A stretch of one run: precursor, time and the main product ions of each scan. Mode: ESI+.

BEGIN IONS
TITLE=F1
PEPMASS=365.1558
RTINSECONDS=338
105.0321 2
187.1466 3
205.0123 2
211.0945 2
213.9348 2
223.1336 2
243.1005 5
323.1346 2
327.2790 2
328.2617 2
339.1789 2
343.1302 2
359.1429 4
363.1570 100
END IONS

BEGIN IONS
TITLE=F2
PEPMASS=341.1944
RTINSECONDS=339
105.0331 26
105.0697 14
129.0709 9
133.0648 23
135.0806 29
145.0645 12
145.0999 6
163.0748 39
173.0962 14
191.0424 6
191.1061 100
216.0891 6
325.1442 20
326.1454 10
END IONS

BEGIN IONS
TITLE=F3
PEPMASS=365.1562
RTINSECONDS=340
138.9882 12
145.0195 11
167.1059 16
218.8892 14
267.1591 15
279.1837 15
283.0605 13
285.1751 13
287.1628 13
293.0378 15
300.0184 20
338.1725 13
363.1535 100
363.2070 11
END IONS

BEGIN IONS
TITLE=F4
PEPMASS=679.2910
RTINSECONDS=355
121.0992 7
195.1088 9
250.9425 7
255.1234 6
337.1054 100
337.1960 10
337.2408 9
338.1071 21
341.2449 7
365.1352 45
366.1408 26
385.2773 10
454.2455 6
595.5797 6
END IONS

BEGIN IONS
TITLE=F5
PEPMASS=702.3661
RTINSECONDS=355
105.0341 9
163.0755 25
164.0810 3
343.1547 21
344.1574 3
345.1588 2
365.1363 100
366.1362 2
END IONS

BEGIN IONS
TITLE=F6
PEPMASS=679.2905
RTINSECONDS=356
94.0744 4
213.0490 4
227.0891 3
337.1053 100
337.2039 3
338.1076 14
339.1086 8
341.2464 4
365.1348 44
366.1450 18
367.1387 9
509.2951 4
643.3877 3
677.3448 4
END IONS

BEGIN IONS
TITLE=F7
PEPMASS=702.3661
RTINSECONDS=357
105.0338 9
163.0757 27
164.0759 3
343.1528 10
344.1580 3
345.1603 2
365.1367 100
END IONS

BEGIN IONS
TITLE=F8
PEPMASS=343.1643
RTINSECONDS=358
105.0332 20
106.0347 4
163.0752 100
164.0776 12
240.2224 4
241.2435 4
314.1981 4
324.1896 5
328.2798 5
341.2764 4
END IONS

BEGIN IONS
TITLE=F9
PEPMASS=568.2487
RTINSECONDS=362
105.0324 23
106.0431 8
139.1126 7
149.0601 100
151.0648 7
193.0849 40
194.0892 8
261.1125 10
284.1958 7
341.1014 49
342.1069 16
365.2331 7
528.0074 7
565.2949 9
END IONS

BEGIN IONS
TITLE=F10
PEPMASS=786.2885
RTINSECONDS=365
101.9498 9
105.0346 13
197.0111 21
215.0255 9
329.1917 9
365.1355 10
444.0971 100
445.1012 12
462.1054 74
463.1097 18
464.1038 12
538.2949 9
560.6730 8
769.4092 8
END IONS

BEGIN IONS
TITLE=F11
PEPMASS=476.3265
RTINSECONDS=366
107.0481 24
132.1003 13
135.0821 37
163.0725 9
191.1060 100
192.1081 19
225.0979 9
305.1593 9
306.1586 9
309.2063 33
310.2024 15
370.1278 10
406.1375 9
431.3051 9
END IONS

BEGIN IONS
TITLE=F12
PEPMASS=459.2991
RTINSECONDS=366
105.0345 26
107.0495 11
135.0799 20
163.0732 13
173.0928 24
191.1066 100
235.1303 14
252.0082 10
253.1426 10
305.1523 11
309.2070 24
310.2120 10
316.0095 13
323.1622 27
END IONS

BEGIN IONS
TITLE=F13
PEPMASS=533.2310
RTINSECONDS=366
105.0333 16
163.0742 13
256.1216 4
296.7251 5
360.0864 4
362.1277 100
363.1315 19
364.1282 10
370.0831 6
399.1114 13
400.1147 6
503.1404 18
504.1414 10
531.3588 7
END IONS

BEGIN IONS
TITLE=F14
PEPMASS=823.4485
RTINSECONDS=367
105.0667 7
139.0750 8
163.0699 8
255.2346 7
272.0086 7
292.0552 8
365.1353 60
366.1382 11
367.1392 17
480.1038 7
481.2558 100
482.2570 27
595.1384 12
616.2064 9
END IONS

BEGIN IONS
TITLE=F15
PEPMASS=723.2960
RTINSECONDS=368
143.1084 2
242.0159 2
261.0416 2
365.1372 4
381.1098 100
382.1133 33
383.1099 17
415.0851 2
423.2094 3
503.3401 2
531.6956 2
557.9409 2
604.2474 3
720.4163 2
END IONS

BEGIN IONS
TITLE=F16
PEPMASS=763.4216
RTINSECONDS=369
164.0717 9
362.1278 10
365.1333 39
376.1150 9
386.1403 9
404.0928 10
413.8993 9
419.1841 10
421.2327 100
422.2355 14
423.0954 12
435.0880 12
437.0901 15
760.2146 9
END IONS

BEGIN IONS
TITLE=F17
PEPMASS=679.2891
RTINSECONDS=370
133.1033 4
227.2000 4
247.1621 6
278.2647 4
319.1951 5
337.1042 36
338.1061 13
339.0969 4
349.2043 4
355.2202 5
365.1358 100
366.1381 21
498.2555 5
676.3951 4
END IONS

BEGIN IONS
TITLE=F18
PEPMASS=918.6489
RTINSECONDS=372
247.9343 18
321.9320 43
339.9416 17
342.9246 24
413.9331 21
431.9476 18
453.9473 17
454.9394 20
545.9540 28
565.9625 47
677.9743 70
678.9783 27
789.9869 100
791.0012 20
END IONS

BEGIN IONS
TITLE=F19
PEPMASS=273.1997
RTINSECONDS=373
109.0977 47
117.0704 22
129.0710 41
157.1005 49
175.1075 27
197.1292 100
198.1279 22
210.1019 27
217.1947 22
218.1985 25
225.1278 58
253.0982 26
255.1758 88
256.1819 26
END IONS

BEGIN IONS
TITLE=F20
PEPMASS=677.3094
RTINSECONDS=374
135.1177 8
156.0982 8
163.0709 7
167.1393 8
254.0734 7
335.1186 18
337.1015 33
365.1335 100
366.1401 39
367.1432 11
377.1876 9
381.2023 9
399.1845 8
451.2420 7
END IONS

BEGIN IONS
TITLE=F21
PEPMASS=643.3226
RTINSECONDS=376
125.0560 6
127.0785 7
135.0831 6
229.9863 6
255.2473 6
260.1495 7
265.1728 6
271.1534 6
337.0950 6
365.1364 100
366.1372 37
367.1419 13
460.2612 7
628.4568 8
END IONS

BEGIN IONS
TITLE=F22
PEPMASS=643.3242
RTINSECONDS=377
109.1011 17
158.9604 9
177.1102 9
184.0940 9
187.1032 9
197.1163 9
215.1629 9
227.1310 11
293.2151 8
363.1160 9
365.1360 100
366.1401 22
460.2870 9
584.3382 11
END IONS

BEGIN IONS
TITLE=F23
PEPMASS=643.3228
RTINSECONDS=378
113.0106 6
175.1156 6
199.1537 5
214.8083 7
227.1975 9
301.1345 7
365.1365 100
366.1404 33
367.1358 8
368.1076 6
453.3423 6
493.3548 6
579.2984 7
641.4476 9
END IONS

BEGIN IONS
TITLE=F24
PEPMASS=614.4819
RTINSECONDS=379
164.1024 6
221.1424 6
223.0298 6
227.2012 41
228.2011 9
248.1476 6
301.1388 8
335.1306 11
337.1046 100
338.1085 28
339.1118 6
377.1995 7
597.4180 14
598.4278 9
END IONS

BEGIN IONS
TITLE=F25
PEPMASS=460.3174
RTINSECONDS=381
121.0620 9
133.1238 10
195.1211 21
233.2176 9
244.1424 11
315.1783 8
363.3098 100
364.3103 27
369.1591 9
371.1659 8
380.3337 12
382.3328 8
412.2102 9
457.2846 9
END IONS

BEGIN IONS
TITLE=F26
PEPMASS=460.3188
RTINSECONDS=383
119.0839 5
133.0843 6
143.0685 4
156.9371 3
177.1143 5
195.1220 23
222.1487 4
257.2442 5
315.1792 7
363.3101 100
364.3127 33
365.3108 5
380.3386 8
387.1673 4
END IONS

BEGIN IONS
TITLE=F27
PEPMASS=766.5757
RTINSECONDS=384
133.0893 100
171.1210 45
177.1117 39
200.1013 43
270.2571 41
291.2343 47
315.8387 45
350.7026 47
386.3013 41
455.0594 43
611.4185 41
619.3936 43
749.5092 65
763.5248 41
END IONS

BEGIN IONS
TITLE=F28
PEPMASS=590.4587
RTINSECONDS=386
102.0684 16
123.0852 17
149.1037 18
168.1099 16
265.1691 36
335.2656 27
365.1422 19
382.7298 18
411.1699 16
447.2627 21
449.2577 16
573.3963 100
574.4039 46
588.3584 21
END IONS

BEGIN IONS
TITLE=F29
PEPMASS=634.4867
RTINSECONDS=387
98.0356 26
105.0689 22
131.0697 23
144.9362 22
147.0839 23
167.1112 40
177.1110 29
291.2360 27
336.2563 22
337.1101 48
339.1609 23
427.7374 22
617.4278 100
618.4355 72
END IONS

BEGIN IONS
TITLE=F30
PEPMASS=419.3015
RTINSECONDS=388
108.0901 37
163.0732 100
166.1026 33
177.1128 44
203.1889 44
211.9303 44
214.1211 33
241.1601 33
267.0656 33
339.1575 32
340.1537 42
383.3094 37
388.6527 35
417.1765 37
END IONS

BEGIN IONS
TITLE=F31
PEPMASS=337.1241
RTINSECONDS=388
125.0205 96
131.9794 91
142.9383 70
151.0990 87
276.8634 83
297.2838 100
335.1724 65
335.2185 83
END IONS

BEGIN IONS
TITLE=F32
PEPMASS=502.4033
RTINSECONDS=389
121.0649 9
177.1107 10
221.1378 10
291.2337 17
335.2620 9
359.2074 47
360.2108 16
407.3380 35
424.3622 15
425.3703 11
436.1234 9
485.3490 100
486.3528 31
487.3550 9
END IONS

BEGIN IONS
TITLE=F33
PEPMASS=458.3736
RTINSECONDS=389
107.0487 10
121.0649 13
133.0882 12
177.1091 9
291.2274 25
292.2354 11
297.1637 12
313.3106 10
315.1797 100
316.1822 15
389.1702 15
441.3208 86
442.3280 17
442.4335 9
END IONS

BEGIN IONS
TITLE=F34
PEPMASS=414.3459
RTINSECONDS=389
97.1027 10
121.0635 12
132.0958 8
133.0855 8
136.9031 9
163.0731 10
178.1329 8
228.1328 8
242.9820 8
271.1543 100
272.1551 31
291.2307 11
397.2912 46
398.2985 12
END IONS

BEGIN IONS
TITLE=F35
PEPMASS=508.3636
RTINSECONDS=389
195.1700 8
200.8575 8
221.1379 9
286.7992 9
286.8430 8
314.0606 9
407.3506 9
408.3365 16
409.3361 12
425.3656 13
429.3186 100
430.3191 24
431.3012 8
431.3314 11
END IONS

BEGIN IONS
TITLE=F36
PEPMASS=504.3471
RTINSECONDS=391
117.0931 11
133.0849 36
177.1103 23
221.1457 11
239.1467 11
240.1514 12
257.2478 12
359.2061 15
406.2503 15
407.3363 100
408.3382 19
424.3607 35
485.3436 16
498.8561 12
END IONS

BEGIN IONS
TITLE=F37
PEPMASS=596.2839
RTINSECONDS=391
105.0343 40
106.0369 10
149.0602 47
163.0760 100
164.0793 11
193.0853 37
221.1175 23
303.1430 11
341.1016 28
342.1049 16
369.1366 12
370.1300 13
399.1472 22
579.2115 11
END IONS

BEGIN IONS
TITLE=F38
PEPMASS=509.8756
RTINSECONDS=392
133.0850 9
429.3182 100
430.3184 20
431.3298 10
464.0222 9
485.8084 8
498.8641 17
499.3549 13
499.8492 8
501.3361 14
507.3704 22
507.8703 20
508.3512 14
508.3664 12
END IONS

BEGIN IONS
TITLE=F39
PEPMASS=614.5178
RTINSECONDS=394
97.1243 16
177.1120 26
189.0476 16
221.1342 26
283.1745 22
294.1760 18
312.2699 16
337.1071 27
342.7879 16
383.8973 21
415.2568 32
518.3487 17
597.4596 100
598.4654 21
END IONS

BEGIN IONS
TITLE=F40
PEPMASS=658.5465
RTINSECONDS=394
102.0683 54
107.9661 50
125.1339 56
133.0853 50
142.0971 44
159.0833 48
177.1102 56
198.1309 46
283.2615 46
367.1506 52
459.2725 54
553.1896 46
641.4841 100
655.4303 54
END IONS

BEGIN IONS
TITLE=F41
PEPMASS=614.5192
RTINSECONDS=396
133.0847 26
174.1601 30
207.0542 24
259.0858 44
271.2577 42
285.1381 35
298.7387 24
337.1032 33
415.2599 36
499.3564 31
596.4288 28
597.4580 100
598.4717 34
599.4589 36
END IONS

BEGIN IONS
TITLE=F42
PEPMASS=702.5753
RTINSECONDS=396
133.0838 32
176.0954 26
177.1206 32
233.1841 22
235.1495 21
365.1401 40
503.3081 22
523.2709 23
619.3126 32
620.3141 23
643.3766 23
685.5078 100
686.5137 40
700.2651 28
END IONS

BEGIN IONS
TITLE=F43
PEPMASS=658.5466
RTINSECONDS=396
149.0554 16
233.2236 16
249.0406 17
265.1597 20
353.2165 20
510.7896 15
561.4034 22
562.3992 19
597.4653 18
638.4039 16
641.4843 100
642.4890 27
651.3640 18
656.4225 20
END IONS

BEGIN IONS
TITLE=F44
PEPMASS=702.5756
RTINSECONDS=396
133.0858 28
271.2547 25
315.2899 30
365.1347 50
381.2332 20
420.3062 29
503.3077 25
504.3133 18
605.4290 31
605.6163 19
685.5127 100
686.5201 38
687.5389 30
699.4393 19
END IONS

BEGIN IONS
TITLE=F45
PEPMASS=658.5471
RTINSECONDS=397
103.0387 13
133.0832 17
137.1031 12
147.1174 14
235.1281 14
235.2104 12
309.1877 15
347.0225 13
460.6619 13
526.7650 13
561.3968 30
562.4062 26
641.4814 100
642.4936 51
END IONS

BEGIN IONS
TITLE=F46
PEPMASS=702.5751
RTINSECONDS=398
177.1103 41
194.1131 21
223.1494 20
265.1620 32
316.3074 20
376.9792 19
461.2812 19
503.3048 26
587.4181 36
605.4225 80
606.4347 67
685.5114 100
686.5133 32
687.5305 20
END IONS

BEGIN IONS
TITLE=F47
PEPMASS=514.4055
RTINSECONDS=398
133.0825 5
301.2743 8
327.2005 7
406.2558 5
414.7619 5
415.2657 6
417.2551 5
417.7451 5
495.3893 34
496.3907 9
505.8658 23
506.3650 11
508.3423 7
512.4165 100
END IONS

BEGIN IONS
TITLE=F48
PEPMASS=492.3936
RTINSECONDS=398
102.0703 7
124.0797 8
133.0841 11
188.0998 11
265.1684 7
392.7515 14
393.2568 11
395.2267 11
396.7329 7
483.8521 100
484.3559 26
484.8551 14
486.3302 18
489.3257 8
END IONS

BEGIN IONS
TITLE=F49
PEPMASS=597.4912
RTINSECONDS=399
101.0985 21
111.1163 19
115.1138 25
117.0889 21
127.1502 21
173.1552 38
174.1532 26
177.1140 21
213.2276 30
231.0005 19
257.2473 24
301.2804 25
583.4426 100
584.4437 22
END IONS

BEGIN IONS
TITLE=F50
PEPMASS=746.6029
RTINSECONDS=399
132.0959 15
141.1177 20
142.9445 18
177.1159 27
223.1663 17
324.7555 18
347.1266 15
646.5062 23
649.4528 100
650.4589 77
651.4512 22
729.5308 32
730.5421 45
741.9797 17
END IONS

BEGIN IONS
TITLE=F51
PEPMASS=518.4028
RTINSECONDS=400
133.0864 100
177.1049 64
188.1044 67
232.1321 75
258.1365 72
265.0273 58
359.2213 67
389.3076 69
417.7411 100
435.2079 86
479.3638 64
508.8546 64
515.3624 97
515.8757 69
END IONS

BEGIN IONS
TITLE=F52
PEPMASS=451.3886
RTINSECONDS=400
133.0836 64
177.1130 29
265.1743 30
283.1775 39
301.2802 46
340.7052 30
351.2020 30
439.8193 41
440.3246 55
440.8236 36
442.3016 100
442.8084 71
448.3444 38
449.2975 29
END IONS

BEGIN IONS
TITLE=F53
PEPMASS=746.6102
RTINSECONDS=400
133.0859 15
177.1155 17
183.2057 12
227.1340 12
251.0719 14
298.0728 10
374.6707 10
407.1602 10
631.4330 15
649.4514 100
650.4514 42
651.4517 15
729.5357 30
730.5397 22
END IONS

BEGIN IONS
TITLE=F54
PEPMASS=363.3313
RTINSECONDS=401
107.0713 10
113.1310 11
133.0859 62
151.0959 24
163.0761 22
164.0826 11
165.0817 12
169.1938 49
177.1122 49
195.1224 100
196.1298 18
213.2201 18
257.2438 19
282.9502 13
END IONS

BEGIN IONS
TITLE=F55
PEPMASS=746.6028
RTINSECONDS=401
133.0828 43
177.1115 26
183.2129 24
209.1463 16
271.2582 17
315.2879 19
344.8226 18
547.3307 18
649.4580 78
650.4472 39
651.4531 18
671.4841 26
729.5343 100
730.5470 36
END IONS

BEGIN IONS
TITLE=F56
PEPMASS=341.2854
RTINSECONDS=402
91.0541 17
105.0342 29
106.0369 16
119.0860 14
163.0759 100
163.1028 14
301.1460 12
339.2404 13
END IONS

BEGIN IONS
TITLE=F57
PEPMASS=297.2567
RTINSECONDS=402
111.1163 32
153.0947 27
165.1583 31
177.1312 27
209.1894 27
218.1985 24
221.2221 28
231.8684 27
234.2236 27
235.9398 24
253.2501 29
257.2473 100
262.2585 27
281.2471 33
END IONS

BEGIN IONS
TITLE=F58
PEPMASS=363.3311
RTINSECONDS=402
133.0848 36
163.0738 100
165.1302 34
193.9802 36
195.1210 64
195.1643 34
196.1237 59
218.8686 34
231.0548 43
294.1177 41
320.8653 36
END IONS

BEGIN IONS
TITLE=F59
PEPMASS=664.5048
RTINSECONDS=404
89.0599 13
120.0818 14
167.0673 11
177.1111 12
274.1770 12
325.1986 44
326.1976 23
335.0430 12
365.1391 100
366.1412 13
491.3206 11
519.3945 10
660.5281 24
661.5148 12
END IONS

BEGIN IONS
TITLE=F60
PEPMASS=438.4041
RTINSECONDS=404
133.0857 25
134.0936 7
161.1410 7
177.1111 13
195.1189 9
221.1381 7
226.9661 8
227.2403 6
239.1505 56
240.1519 7
340.7074 7
354.1664 8
421.3535 100
422.3548 17
END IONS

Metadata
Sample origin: Homo sapiens
Acquired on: maXis
Material: skin swab
Study: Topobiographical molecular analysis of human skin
